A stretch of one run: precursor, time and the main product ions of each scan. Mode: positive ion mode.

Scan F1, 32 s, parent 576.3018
mz,intensity
574.3182,7
573.3166,15
501.2357,5
500.2348,11
468.2409,7
428.2136,11
420.2236,14
419.7222,20
406.2266,8
405.7234,20
373.1376,6
372.1534,10
364.1870,5
363.6841,7
363.1793,46
355.1226,6
339.2015,7
316.1806,5
315.1628,14
314.1705,100
266.1250,25
259.1329,21
249.0949,10
243.1172,6
237.1215,7
235.1185,19
217.1172,21
183.1402,8

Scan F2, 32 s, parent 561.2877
mz,intensity
457.2364,6
456.2465,5
429.2294,7
428.2507,7
412.2216,6
411.2219,21
358.1653,16
357.1772,19
349.1846,5
344.1553,18
343.1620,100
340.1494,6
326.1374,28
316.1529,10
315.1681,7
312.1584,11
298.1377,8
245.0801,13
244.0963,22
243.1339,7
231.0968,6
219.1362,8
216.1010,11
215.1183,6
214.1159,28
197.0955,10
186.1201,7
169.0921,6

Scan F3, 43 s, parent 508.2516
mz,intensity
508.2506,100
490.2432,9
462.2443,4
438.2135,4
437.2137,12
420.2068,9
419.2032,40
401.2001,3
393.2143,2
392.2122,12
391.2104,59
373.1968,3
245.1376,3
234.1221,4
228.1163,4
227.1134,32
209.0988,7

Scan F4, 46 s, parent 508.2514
mz,intensity
508.2490,100
490.2455,12
438.2125,4
437.2079,10
420.2031,13
419.2035,36
393.2156,5
392.2130,14
391.2097,61
374.1923,5
373.1920,4
340.1957,9
228.1143,8
227.1129,52
209.0995,5
181.1054,3

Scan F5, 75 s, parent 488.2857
mz,intensity
376.1857,3
280.1407,2
279.1349,11
264.1410,4
263.1405,59
261.1232,8
235.1441,16
233.1288,5
230.1569,7
229.1539,100
211.1430,5
201.1215,5
183.1456,3
136.0661,6

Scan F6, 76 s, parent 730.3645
mz,intensity
730.3643,100
490.2846,1
489.2885,3
488.2877,11
487.2009,3
460.2097,1
459.2079,3
392.2336,1
391.2343,3
341.1385,2
340.1346,10
312.1381,1
257.0980,1
245.1629,4
244.1663,38
243.0800,2
227.1438,1
226.1539,4
218.1347,2
217.1315,9
147.1064,1

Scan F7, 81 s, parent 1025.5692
mz,intensity
1025.5664,59
829.4344,16
828.4354,45
827.4293,100
783.4572,7
782.4611,25
781.4587,39
682.3921,16
654.4032,9
653.3887,10
585.3299,6
584.3251,25
583.3250,62
555.3340,13
554.3386,6
530.2908,10
486.2686,11
472.2924,16
456.2719,10
455.2651,45
427.2686,17
375.2376,7
360.1996,8
358.2106,10
344.1832,7
342.1818,31
245.1212,15
229.1536,15

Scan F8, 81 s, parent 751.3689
mz,intensity
751.3676,83
748.3427,14
747.3401,11
588.3063,15
491.2410,10
490.2381,36
489.2343,100
474.7449,7
461.2453,17
413.2791,8
412.2869,12
392.1879,20
375.1791,7
374.1776,13
361.1949,13
360.1933,54
344.1811,12
342.1836,13
326.1723,40
317.1493,8
296.1971,10
265.1299,8
264.1424,15
263.1375,66
261.1256,48
233.1275,34
229.1518,18
197.1258,23

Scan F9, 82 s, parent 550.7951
mz,intensity
439.2899,8
421.2829,6
399.2060,5
366.2191,5
365.2142,7
342.2394,9
337.2238,13
326.2074,2
324.2295,15
323.2057,3
306.2189,4
278.2200,3
263.1369,4
252.1373,4
245.1223,2
240.1671,3
235.1404,3
233.1225,3
230.1187,10
229.1536,100
217.1312,6
213.0858,3
212.1413,3
211.1413,37
183.1449,18

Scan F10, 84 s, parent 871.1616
mz,intensity
654.3607,15
653.3621,35
638.3462,23
620.3392,13
584.3265,22
583.3271,51
537.3022,11
488.2981,20
486.2692,18
455.2614,29
454.2373,14
453.2456,31
427.2665,19
413.2881,13
412.2894,32
408.2188,14
406.2010,19
345.1867,22
344.1830,100
342.1819,28
340.1630,35
337.2513,14
324.1717,12
245.1291,18
229.1504,16
227.1023,25
226.1183,12
199.1078,15

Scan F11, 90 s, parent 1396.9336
mz,intensity
933.6305,5
932.6290,15
931.6281,29
468.3199,3
467.3205,25
466.3181,100
449.3101,8
448.3058,32
432.3005,2
431.2990,19
430.2972,65
414.2925,3
413.2873,20
412.2870,75
338.2585,2
337.2544,10

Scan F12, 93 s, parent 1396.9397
mz,intensity
933.6270,5
932.6284,13
931.6229,25
468.3146,4
467.3203,23
466.3167,100
450.2684,4
449.3097,7
448.3059,32
432.2997,3
431.2993,18
430.2955,70
414.2914,3
413.2866,21
412.2861,75
338.2549,3
337.2549,10

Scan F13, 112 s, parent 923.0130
mz,intensity
923.0153,52
790.9904,5
789.9879,23
678.9742,5
677.9792,13
496.2458,5
475.2622,18
474.2599,77
453.9442,4
453.2788,5
452.2730,9
447.1852,7
432.2216,8
431.2176,19
313.2659,4
312.2620,41
311.2590,100

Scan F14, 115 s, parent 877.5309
mz,intensity
452.2785,14
426.2546,9
312.2648,24
311.2583,100
286.2555,5
285.2424,42

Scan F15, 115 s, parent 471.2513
mz,intensity
448.1873,12
447.1843,50
432.2246,5
431.2164,50
429.1758,13
391.1531,5
329.2039,5
312.2600,17
311.2596,100
308.9490,5
228.9748,7
164.0057,5

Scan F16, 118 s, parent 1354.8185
mz,intensity
903.5472,2
454.2843,3
453.2820,19
452.2805,94
434.2662,2
313.2662,2
312.2635,18
311.2608,100

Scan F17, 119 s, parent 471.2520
mz,intensity
465.1955,7
448.1905,13
447.1830,54
432.2258,7
431.2158,66
430.1805,5
429.1694,21
413.2037,4
333.2506,6
312.2629,15
311.2590,100
308.9464,9
228.9792,5
164.0069,4

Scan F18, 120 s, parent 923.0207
mz,intensity
923.0152,12
898.4634,3
880.4429,4
855.4037,3
837.3942,4
819.3964,3
789.9875,8
677.9765,3
583.1776,3
571.2006,2
570.1884,3
565.9557,2
527.1542,2
475.2604,10
474.2582,62
453.2826,4
452.2792,9
448.1883,3
447.1829,16
431.2171,29
429.1769,4
313.2699,3
312.2634,24
311.2595,100
164.0021,2

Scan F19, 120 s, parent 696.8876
mz,intensity
588.2033,3
583.1749,6
570.1863,5
527.1451,5
490.2169,3
465.1941,4
452.2788,3
449.1836,3
448.1865,5
447.1837,31
429.1697,9
312.2636,17
311.2587,100
308.9493,3
280.2651,3

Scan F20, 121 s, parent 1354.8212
mz,intensity
903.5464,2
454.2816,3
453.2816,21
452.2799,100
434.2649,3
312.2637,17
311.2608,95

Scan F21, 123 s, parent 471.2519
mz,intensity
465.1960,4
448.1844,13
447.1819,65
432.2131,10
431.2167,89
429.1655,13
413.2067,14
333.2411,6
312.2630,11
311.2577,100
308.9473,6
290.9351,5

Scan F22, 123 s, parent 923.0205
mz,intensity
923.0109,17
899.4613,3
898.4526,3
881.4359,4
880.4405,7
838.4037,2
820.3871,3
819.3815,8
789.9893,7
677.9736,4
583.1712,6
570.1942,3
565.9615,2
490.2184,2
476.2566,2
475.2629,17
474.2581,75
453.2781,6
452.2769,11
448.1824,3
447.1849,13
432.2219,7
431.2158,30
429.1759,4
413.1968,3
313.2625,5
312.2634,21
311.2597,100

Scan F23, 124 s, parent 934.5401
mz,intensity
453.2838,3
452.2776,16
434.2644,3
313.2635,3
312.2625,18
311.2596,100

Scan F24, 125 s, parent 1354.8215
mz,intensity
454.2818,3
453.2798,21
452.2786,100
434.2665,6
312.2634,12
311.2599,66

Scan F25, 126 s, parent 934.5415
mz,intensity
453.2794,7
452.2782,32
434.2655,8
391.2242,2
313.2648,2
312.2631,19
311.2598,100
280.2648,3

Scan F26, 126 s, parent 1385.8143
mz,intensity
454.2826,3
453.2792,19
452.2781,100
434.2647,6
312.2628,10
311.2591,54

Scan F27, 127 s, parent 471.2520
mz,intensity
448.1851,7
447.1803,27
432.2176,9
431.2164,100
429.1671,7
413.2004,14
311.2570,42
228.9767,7

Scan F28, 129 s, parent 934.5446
mz,intensity
454.2835,2
453.2798,16
452.2786,68
435.2712,5
434.2656,22
391.2268,5
340.2601,3
339.2529,11
313.2624,3
312.2628,16
311.2595,100
280.2622,6

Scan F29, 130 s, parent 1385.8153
mz,intensity
474.2585,4
454.2820,4
453.2803,22
452.2762,100
435.2690,2
434.2668,6
391.2338,2
312.2625,8
311.2574,47

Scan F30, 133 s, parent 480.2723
mz,intensity
341.2580,3
340.2583,22
339.2530,100
337.2780,2
313.2668,2
312.2649,8
311.2597,79
280.2621,5
237.2188,3

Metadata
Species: Pseudomonas fluorescens
MS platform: Bruker micrOTOF II
Study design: LC-MS/MS of a large collection of Pseudomonas fluorescens isolates from the wheat rhizosphere (UK). Each run is a different isolate; there is no treatment or control design.
Run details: method: Bruker micrOTOF II LC-MS/MS; setting: wheat rhizosphere
Study: Large Pseudomonas UK Collection
Keywords: proteomics
